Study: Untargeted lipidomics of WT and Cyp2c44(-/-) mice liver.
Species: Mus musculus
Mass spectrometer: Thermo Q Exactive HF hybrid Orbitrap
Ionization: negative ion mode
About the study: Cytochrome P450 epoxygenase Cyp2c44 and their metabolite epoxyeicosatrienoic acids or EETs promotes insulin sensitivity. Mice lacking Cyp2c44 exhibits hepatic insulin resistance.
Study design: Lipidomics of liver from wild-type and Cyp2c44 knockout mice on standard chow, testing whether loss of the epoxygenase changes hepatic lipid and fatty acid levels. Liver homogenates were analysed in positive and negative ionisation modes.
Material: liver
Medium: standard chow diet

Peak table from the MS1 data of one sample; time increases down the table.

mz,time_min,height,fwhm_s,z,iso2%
854.519,7.10,7.1e5,15,1,-
667.442,7.10,7.1e5,9,-,-
345.156,7.10,6.4e5,9,-,-
577.484,7.10,6.3e5,14,1,-
744.482,7.10,6.3e5,5,1,-
828.503,7.10,6.1e5,11,1,-
329.161,7.10,5.8e5,11,-,-
475.327,7.10,5.6e5,4,-,-
772.514,7.10,5.4e5,6,-,-
555.463,7.10,5.4e5,18,1,-
403.198,7.10,5.3e5,11,-,-
377.273,7.10,5.3e5,7,-,-
375.167,7.10,5.1e5,11,-,-
786.493,7.10,5.0e5,5,-,-
667.478,7.10,4.9e5,5,-,-
419.193,7.10,4.3e5,9,-,-
633.437,7.10,3.9e5,11,-,-
389.183,7.10,3.9e5,9,-,-
621.510,7.10,3.9e5,16,-,-
709.562,7.10,3.8e5,13,-,-
361.151,7.10,3.8e5,11,-,-
497.350,7.10,3.8e5,9,-,-
387.203,7.10,3.7e5,11,-,-
721.563,7.10,3.5e5,13,-,-
315.110,7.10,3.4e5,11,-,-
477.304,7.10,3.3e5,4,-,-
347.136,7.10,3.3e5,13,-,-
433.209,7.10,3.2e5,11,-,-
461.240,7.10,3.2e5,8,-,-
447.224,7.10,3.1e5,12,-,-
739.573,7.10,3.1e5,11,-,-
359.136,7.10,2.9e5,12,-,-
647.417,7.10,2.9e5,27,-,-
423.351,7.10,2.7e5,9,-,-
637.432,7.10,2.7e5,24,-,-
297.135,7.10,2.6e5,13,-,-
377.183,7.10,2.4e5,7,-,-
582.483,7.10,2.4e5,14,-,-
683.545,7.10,2.3e5,15,-,-
419.229,7.10,2.2e5,6,-,-
882.508,7.10,2.2e5,7,-,-
489.235,7.10,2.1e5,5,-,-
385.151,7.10,1.9e5,5,-,-
257.067,7.10,1.9e5,16,-,-
399.166,7.10,1.9e5,5,-,-
203.056,7.10,1.8e5,16,-,-
265.148,7.12,9.0e5,9,-,-
526.352,7.12,7.1e5,3,-,-
623.415,7.12,7.0e5,6,-,-
311.169,7.12,6.4e5,7,-,-
325.185,7.12,4.8e5,8,-,-
896.529,7.12,3.9e5,4,-,-
329.125,7.12,3.5e5,13,-,-
293.179,7.12,3.3e5,9,-,-
301.094,7.12,3.0e5,11,-,-
297.154,7.12,3.0e5,6,-,-
858.478,7.12,2.7e5,12,-,-
677.536,7.12,2.6e5,12,-,-
309.174,7.12,2.6e5,12,-,-
806.524,7.13,2.2e5,5,-,-
734.504,7.15,6.6e5,5,1,-
619.422,7.15,5.6e5,7,1,-
465.487,7.15,4.9e5,7,-,-
949.530,7.17,7.9e5,11,1,18
738.473,7.17,4.9e5,9,1,-
981.520,7.17,3.7e5,14,1,-
900.564,7.17,3.0e5,16,-,-
473.377,7.17,2.5e5,9,-,-
890.556,7.17,1.4e5,6,-,-
876.563,7.19,7.7e5,5,1,-
439.416,7.19,7.6e5,8,1,-
814.525,7.19,6.3e5,27,1,-
425.307,7.19,6.1e5,4,-,-
653.384,7.19,3.7e5,6,-,-
639.405,7.19,3.4e5,8,-,-
754.467,7.19,3.3e5,8,-,-
764.488,7.19,2.3e5,14,-,-
946.531,7.19,2.0e5,5,-,-
682.534,7.19,1.2e5,15,-,-
583.495,7.19,1.2e5,15,-,-
323.091,7.19,1.1e5,8,-,-
451.326,7.21,7.5e5,4,-,-
307.265,7.21,7.0e5,9,-,-
802.527,7.21,4.8e5,4,-,-
311.169,7.21,4.1e5,6,-,-
877.509,7.21,4.0e5,8,1,-
809.482,7.21,2.3e5,5,-,-
776.487,7.21,1.9e5,5,-,-
489.359,7.21,1.8e5,9,-,-
693.494,7.21,1.7e5,13,-,-
874.511,7.21,1.5e5,6,-,-
782.498,7.21,1.5e5,14,-,-
679.442,7.21,1.2e5,9,-,-
804.508,7.23,7.7e5,5,1,-
403.307,7.23,7.6e5,6,-,-
931.519,7.23,6.1e5,6,1,-
915.524,7.23,3.0e5,8,-,-
549.490,7.23,2.3e5,10,-,-
789.472,7.25,8.2e5,6,1,-
752.489,7.25,1.7e5,9,-,-
903.581,7.25,1.6e5,12,-,-
353.271,7.27,1.0e6,5,-,-
539.360,7.27,9.7e5,5,-,-
812.509,7.27,9.5e5,26,1,-
523.438,7.27,7.7e5,5,-,-
565.520,7.27,5.6e5,6,1,-
509.422,7.27,5.0e5,12,-,-
397.297,7.27,4.6e5,9,-,-
411.349,7.27,4.3e5,6,-,-
732.426,7.27,4.1e5,5,-,-
383.354,7.27,3.2e5,3,-,-
201.114,7.27,2.5e5,8,-,-
365.138,7.27,2.5e5,8,-,-
711.578,7.27,2.3e5,6,-,-
633.510,7.27,2.2e5,20,-,-
511.473,7.27,2.1e5,7,-,-
231.124,7.27,1.9e5,10,-,-
215.129,7.27,1.9e5,52,-,-
622.514,7.27,1.8e5,6,-,-
339.291,7.27,1.8e5,9,-,-
735.579,7.27,1.8e5,9,-,-
519.442,7.27,1.7e5,10,-,-
229.145,7.27,1.7e5,14,-,-
343.177,7.27,1.7e5,10,-,-
287.151,7.27,1.6e5,9,-,-
469.391,7.27,1.6e5,10,-,-
271.192,7.27,1.5e5,28,-,-
627.479,7.27,1.5e5,8,-,-
241.145,7.27,1.4e5,29,-,-
669.530,7.27,1.4e5,9,-,-
441.360,7.27,1.4e5,8,-,-
283.156,7.27,1.3e5,7,-,-
635.560,7.27,1.3e5,13,-,-
369.338,7.29,1.1e6,5,-,-
472.347,7.29,9.6e5,3,-,-
579.500,7.29,8.2e5,7,-,-
587.446,7.29,8.2e5,8,1,28
574.414,7.29,6.6e5,5,1,-
623.526,7.29,6.3e5,7,1,-
215.093,7.29,6.2e5,6,-,-
283.192,7.29,6.1e5,6,-,-
635.526,7.29,5.4e5,11,1,-
665.536,7.29,5.2e5,7,1,-
381.338,7.29,4.4e5,6,-,-
581.515,7.29,4.1e5,7,-,-
595.531,7.29,3.6e5,7,1,-
509.458,7.29,3.5e5,9,-,-
557.434,7.29,3.4e5,10,-,-
614.465,7.29,3.0e5,8,-,-
379.286,7.29,3.0e5,5,-,-
439.323,7.29,2.8e5,6,-,-
439.344,7.29,2.8e5,9,-,-
695.582,7.29,2.8e5,10,-,-
657.417,7.29,2.6e5,10,-,-
655.400,7.29,2.5e5,5,-,-
639.520,7.29,2.3e5,9,-,-
671.397,7.29,2.3e5,9,-,-
351.122,7.29,2.2e5,8,-,-
425.365,7.29,2.2e5,8,-,-
285.208,7.29,2.1e5,7,-,-
239.093,7.29,2.1e5,16,-,-
243.160,7.29,2.1e5,8,-,-
654.540,7.29,1.8e5,7,-,-
269.176,7.29,1.8e5,10,-,-
409.165,7.29,1.8e5,8,-,-
671.503,7.29,1.7e5,5,-,-
779.605,7.29,1.6e5,12,-,-
301.167,7.29,1.6e5,10,-,-
217.072,7.29,1.5e5,11,-,-
227.129,7.29,1.5e5,29,-,-
626.507,7.29,1.4e5,23,-,-
753.589,7.29,1.4e5,16,-,-
725.594,7.29,1.4e5,11,-,-
241.072,7.29,1.3e5,10,-,-
721.599,7.29,1.2e5,8,-,-
257.176,7.29,1.2e5,10,-,-
655.512,7.29,1.2e5,10,-,-
200.120,7.29,1.2e5,29,-,-
239.129,7.29,1.1e5,27,-,-
446.332,7.30,9.3e5,3,-,-
872.568,7.30,2.8e5,6,-,-
559.451,7.30,2.5e5,7,-,-
681.495,7.30,2.4e5,9,-,-
563.468,7.30,2.3e5,8,-,-
846.551,7.34,8.6e5,6,1,-
451.416,7.34,4.2e5,15,1,-
464.351,7.34,3.8e5,3,-,-
932.626,7.34,2.7e5,6,-,-
906.609,7.34,2.6e5,6,-,-
890.556,7.34,2.3e5,5,-,-
942.572,7.34,1.7e5,13,-,-
453.432,7.34,1.3e5,12,-,-
582.414,7.37,1.0e6,5,1,-
576.430,7.37,9.1e5,8,1,-
715.428,7.37,4.8e5,8,-,-
861.516,7.37,4.3e5,8,-,-
620.457,7.37,3.4e5,8,-,-
579.360,7.37,3.0e5,7,-,-
878.577,7.37,3.0e5,9,1,-
481.427,7.38,7.8e5,6,1,-
533.458,7.38,7.6e5,5,1,-
827.488,7.38,4.0e5,7,-,-
638.544,7.38,2.3e5,7,-,-
617.442,7.38,2.0e5,4,-,-
631.422,7.38,1.5e5,5,-,-
949.465,7.38,1.5e5,4,-,-
666.466,7.38,1.0e5,12,-,-
634.441,7.38,1.0e5,5,-,-
697.560,7.38,9.8e4,7,-,-
933.490,7.40,1.1e6,6,1,18
216.377,7.40,1.0e6,6,2,-
492.346,7.40,9.8e5,6,-,-
965.429,7.40,9.6e5,4,1,21
216.383,7.40,6.9e5,4,2,-
216.627,7.40,5.5e5,6,-,-
563.504,7.40,4.1e5,7,1,-
865.019,7.40,3.9e5,6,1,-
713.448,7.40,3.8e5,6,-,-
216.634,7.40,3.6e5,4,-,-
269.212,7.40,9.7e4,20,-,-
696.550,7.40,9.3e4,15,-,-
733.599,7.40,7.5e4,10,-,-
508.356,7.42,7.0e5,6,1,-
731.423,7.42,3.8e5,5,-,-
873.513,7.42,1.9e5,5,-,-
528.427,7.42,1.8e5,8,-,-
513.344,7.42,1.7e5,7,-,-
663.448,7.42,1.3e5,6,-,-
636.456,7.42,7.9e4,15,-,-
539.469,7.44,8.5e5,8,1,-
840.541,7.44,7.9e5,5,1,-
443.248,7.44,7.0e5,3,-,-
746.499,7.44,5.4e5,11,1,-
489.253,7.44,4.3e5,3,-,-
465.341,7.44,2.4e5,6,-,-
637.468,7.44,1.6e5,24,-,-
950.565,7.44,1.5e5,10,-,-
445.245,7.44,9.8e4,7,-,-
884.565,7.46,5.0e5,22,1,-
802.501,7.46,5.0e5,6,1,-
681.422,7.48,1.0e6,6,1,-
493.336,7.48,4.2e5,5,-,-
463.416,7.48,4.0e5,7,1,-
641.420,7.48,2.9e5,6,-,-
547.474,7.48,2.8e5,7,-,-
738.473,7.48,2.4e5,6,-,-
655.398,7.48,2.0e5,7,-,-
657.416,7.48,1.5e5,10,-,-
925.522,7.48,1.4e5,10,-,-
756.518,7.50,4.0e5,10,1,-
355.286,7.50,3.3e5,6,-,-
848.509,7.50,2.6e5,5,-,-
525.487,7.50,2.1e5,10,-,-
786.506,7.50,1.5e5,8,-,-
936.619,7.52,8.4e5,6,1,-
830.521,7.52,5.6e5,7,1,-
774.530,7.52,5.0e5,8,1,-
909.490,7.52,3.0e5,5,-,-
210.377,7.52,2.0e5,5,-,-
854.560,7.52,1.6e5,7,-,-
962.635,7.54,7.6e5,6,1,-
553.485,7.54,6.7e5,14,1,-
467.448,7.54,5.9e5,7,1,-
497.349,7.54,5.3e5,5,-,-
752.488,7.54,3.6e5,5,-,-
713.448,7.54,3.1e5,6,-,-
861.515,7.54,2.3e5,8,-,-
501.410,7.54,2.1e5,6,-,-
773.518,7.54,1.8e5,13,-,-
942.572,7.54,1.5e5,9,-,-
523.364,7.54,1.2e5,5,-,-
730.448,7.54,1.2e5,5,-,-
905.595,7.54,1.2e5,7,-,-
898.546,7.54,1.2e5,6,-,-
578.487,7.54,9.2e4,10,-,-
741.496,7.54,7.7e4,7,-,-
926.577,7.55,2.9e5,6,1,-
635.417,7.55,2.1e5,13,-,-
381.302,7.55,1.9e5,7,-,-
671.393,7.55,1.4e5,6,-,-
693.460,7.55,1.2e5,15,-,-
857.538,7.55,1.1e5,18,-,-
924.561,7.55,1.1e5,5,-,-
685.490,7.55,9.0e4,6,-,-
588.431,7.57,1.0e6,15,1,-
730.504,7.57,6.5e5,5,1,14
605.406,7.57,6.4e5,5,1,-
886.581,7.57,5.6e5,14,-,-
689.404,7.57,2.3e5,7,-,-
890.549,7.57,2.0e5,6,1,-
758.499,7.57,1.6e5,9,1,-
485.385,7.57,7.7e4,8,-,-
606.384,7.59,8.7e5,7,-,-
805.523,7.59,8.3e5,15,1,9
885.491,7.59,7.8e5,5,1,-
650.438,7.59,7.5e5,10,-,-
490.358,7.59,6.3e5,4,-,-
802.527,7.59,5.5e5,5,1,-
204.377,7.59,5.0e5,7,-,-
848.566,7.59,4.1e5,6,1,-
824.505,7.59,3.9e5,5,-,-
546.420,7.59,3.8e5,6,-,-
204.383,7.59,3.3e5,7,-,-
914.542,7.59,2.7e5,4,-,-
204.627,7.59,2.4e5,6,-,-
917.432,7.59,2.3e5,5,-,-
725.450,7.59,2.0e5,7,-,-
702.441,7.59,1.7e5,6,-,-
766.505,7.59,1.6e5,6,-,-
653.426,7.59,1.3e5,10,-,-
679.479,7.59,8.5e4,7,-,-
826.524,7.61,7.5e5,9,1,29
888.598,7.61,7.2e5,8,1,-
321.280,7.61,4.2e5,5,-,-
619.531,7.61,3.3e5,13,1,-
839.527,7.61,2.5e5,7,-,-
771.502,7.61,2.1e5,10,-,-
790.568,7.63,1.1e6,4,1,-
879.504,7.63,7.5e5,5,-,-
914.614,7.63,6.1e5,5,1,-
558.420,7.65,5.7e5,4,-,-
539.505,7.65,5.5e5,9,1,-
600.430,7.65,4.2e5,6,-,-
576.430,7.65,4.1e5,5,-,-
607.387,7.65,4.0e5,6,-,-
836.508,7.65,3.4e5,5,-,-
728.489,7.65,3.3e5,8,-,-
830.557,7.65,3.2e5,4,-,-
300.959,7.65,2.7e5,10,-,-
685.416,7.65,2.5e5,4,-,-
584.436,7.65,2.3e5,13,-,-
933.534,7.65,1.6e5,7,-,-
782.475,7.66,9.5e5,4,-,-
804.482,7.66,9.3e5,5,-,-
273.098,7.66,9.2e5,10,-,-
754.504,7.66,9.0e5,12,-,-
549.490,7.66,8.7e5,5,1,-
265.148,7.66,7.5e5,6,-,-
850.524,7.66,7.2e5,7,1,29
567.500,7.66,5.0e5,13,1,-
693.495,7.66,5.0e5,6,-,-
651.483,7.66,4.5e5,5,1,-
900.531,7.66,4.4e5,5,-,-
649.541,7.66,4.2e5,7,1,-
331.141,7.66,4.1e5,6,-,-
580.503,7.66,3.4e5,9,-,-
315.146,7.66,3.4e5,7,-,-
826.487,7.66,3.2e5,4,-,-
789.529,7.66,3.1e5,7,-,-
361.151,7.66,3.1e5,6,-,-
667.478,7.66,3.0e5,9,-,-
317.161,7.66,2.9e5,5,-,-
285.098,7.66,2.9e5,7,-,-
255.088,7.66,2.7e5,10,-,-
735.615,7.66,2.6e5,11,-,-
243.087,7.66,2.5e5,6,-,-
525.453,7.66,2.4e5,4,-,-
401.182,7.66,2.4e5,8,-,-
453.395,7.66,2.4e5,8,-,-
765.623,7.66,2.3e5,14,-,-
934.542,7.66,2.3e5,5,-,-
751.610,7.66,2.3e5,14,-,-
705.567,7.66,2.3e5,6,-,-
359.135,7.66,2.2e5,9,-,-
611.525,7.66,2.2e5,24,-,-
675.558,7.66,2.2e5,5,-,-
331.177,7.66,2.2e5,8,-,-
373.151,7.66,2.2e5,7,-,-
649.468,7.66,2.1e5,12,-,-
313.130,7.66,2.0e5,7,-,-
327.146,7.66,2.0e5,7,-,-
289.093,7.66,1.9e5,8,-,-
561.489,7.66,1.9e5,10,-,-
417.214,7.66,1.8e5,7,-,-
691.443,7.66,1.7e5,13,-,-
781.619,7.66,1.6e5,12,-,-
677.464,7.66,1.6e5,12,-,-
247.082,7.66,1.5e5,10,-,-
469.390,7.66,1.5e5,6,-,-
715.428,7.68,1.1e6,6,-,-
729.444,7.68,1.0e6,4,1,-
806.502,7.68,9.9e5,4,1,-
355.286,7.68,9.8e5,4,-,-
649.432,7.68,9.6e5,10,-,-
245.103,7.68,8.6e5,6,-,-
651.557,7.68,8.1e5,8,1,23
864.517,7.68,8.1e5,4,-,-
738.472,7.68,6.6e5,4,-,-
369.301,7.68,6.5e5,5,-,-
529.266,7.68,6.3e5,3,-,-
663.411,7.68,5.7e5,6,1,-
637.541,7.68,5.2e5,13,-,-
345.156,7.68,4.8e5,5,-,-
521.458,7.68,4.7e5,6,-,-
607.567,7.68,4.5e5,6,1,-
665.572,7.68,4.3e5,9,1,-
677.572,7.68,4.1e5,9,1,-
619.421,7.68,4.0e5,9,-,-
707.583,7.68,3.9e5,9,1,-
287.114,7.68,3.8e5,8,-,-
